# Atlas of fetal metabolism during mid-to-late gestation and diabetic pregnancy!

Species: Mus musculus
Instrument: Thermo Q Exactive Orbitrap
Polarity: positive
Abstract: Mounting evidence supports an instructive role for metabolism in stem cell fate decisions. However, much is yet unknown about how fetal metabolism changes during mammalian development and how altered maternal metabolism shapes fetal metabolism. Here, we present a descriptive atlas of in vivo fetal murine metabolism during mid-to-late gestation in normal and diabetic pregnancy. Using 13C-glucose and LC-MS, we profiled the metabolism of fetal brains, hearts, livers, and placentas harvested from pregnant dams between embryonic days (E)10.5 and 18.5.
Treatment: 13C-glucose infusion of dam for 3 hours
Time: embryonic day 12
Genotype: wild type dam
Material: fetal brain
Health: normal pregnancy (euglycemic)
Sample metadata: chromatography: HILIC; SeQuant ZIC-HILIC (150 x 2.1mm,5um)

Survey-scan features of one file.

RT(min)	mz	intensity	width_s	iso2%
6.62	104.099	2.1e4	29	-
6.62	350.100	2.0e4	16	-
6.62	195.122	1.9e4	32	-
6.62	199.168	1.6e4	23	-
6.62	243.136	1.6e4	16	-
6.68	244.048	2.9e5	19	-
6.68	219.097	1.9e5	29	16
6.68	212.086	1.6e5	29	-
6.68	204.097	1.3e5	26	-
6.68	124.087	1.2e5	81	-
6.68	266.029	1.1e5	22	-
6.68	574.092	1.0e5	22	-
6.68	212.074	6.4e4	32	-
6.68	274.090	5.3e4	19	-
6.68	288.011	4.7e4	19	-
6.68	212.052	4.7e4	29	-
6.68	286.113	4.6e4	22	-
6.68	253.110	4.5e4	16	-
6.68	178.070	4.4e4	19	-
6.68	212.138	4.3e4	19	-
6.68	440.204	4.0e4	35	-
6.68	211.088	4.0e4	19	-
6.68	255.117	3.8e4	22	-
6.68	487.211	3.1e4	16	-
6.68	172.096	2.9e4	35	-
6.68	292.101	2.8e4	23	-
6.68	499.098	2.3e4	13	-
6.68	220.063	2.0e4	16	-
6.68	207.107	1.7e4	13	-
6.73	212.061	2.1e5	38	-
6.73	120.078	1.3e5	13	-
6.73	212.115	6.7e4	35	-
6.73	212.071	6.1e4	23	-
6.73	535.205	5.9e4	29	-
6.73	120.083	4.9e4	22	-
6.73	385.087	4.8e4	13	-
6.73	195.087	4.2e4	32	-
6.73	382.199	3.8e4	35	-
6.73	265.084	3.5e4	13	-
6.73	423.181	3.5e4	35	-
6.73	422.104	3.1e4	19	-
6.73	173.091	2.9e4	26	-
6.73	760.580	2.8e4	32	-
6.73	304.099	2.7e4	16	-
6.73	216.086	2.6e4	29	-
6.73	135.066	2.1e4	32	-
6.73	429.157	1.8e4	16	-
6.73	359.183	1.7e4	16	-
6.73	73.065	1.3e4	23	-
6.78	142.047	2.6e5	16	-
6.78	120.030	2.4e5	19	-
6.78	120.050	2.1e5	19	-
6.78	406.130	2.0e5	23	-
6.78	194.065	2.0e5	19	-
6.78	216.047	1.5e5	16	-
6.78	176.091	1.4e5	22	-
6.78	358.196	1.2e5	22	-
6.78	164.029	1.1e5	16	-
6.78	312.115	9.9e4	16	-
6.78	205.118	9.1e4	23	-
6.78	193.094	8.8e4	29	-
6.78	363.105	8.6e4	13	-
6.78	120.047	7.1e4	16	-
6.78	198.042	6.9e4	19	-
6.78	503.206	6.8e4	19	-
6.78	310.112	6.7e4	22	-
6.78	176.127	6.7e4	26	-
6.78	313.123	5.7e4	13	-
6.78	314.083	4.4e4	19	-
6.78	260.171	4.0e4	19	-
6.78	120.058	3.9e4	16	-
6.78	209.068	3.8e4	22	-
6.78	265.102	3.6e4	19	-
6.78	234.096	3.0e4	22	-
6.78	186.123	2.9e4	29	-
6.78	174.076	2.8e4	19	-
6.78	187.107	2.8e4	26	-
6.78	155.042	2.8e4	13	-
6.78	411.159	2.6e4	13	-
6.78	345.167	2.3e4	16	-
6.78	432.235	2.3e4	32	-
6.78	346.123	2.2e4	13	-
6.78	373.206	2.2e4	16	-
6.78	221.041	2.2e4	16	-
6.78	174.112	2.1e4	29	-
6.78	102.066	1.8e4	13	-
6.78	429.169	1.7e4	13	-
6.78	128.070	1.7e4	23	-
6.78	97.991	1.5e4	22	-
6.78	214.085	1.4e4	23	-
6.78	180.044	1.4e4	19	-
6.84	212.130	1.7e5	38	-
6.84	219.047	1.4e5	13	-
6.84	233.062	4.7e4	32	-
6.84	148.060	4.4e4	32	-
6.84	189.086	4.2e4	22	-
6.84	84.045	3.5e4	19	-
6.84	168.068	3.2e4	29	-
6.84	146.165	3.0e4	32	-
6.84	441.153	2.8e4	16	-
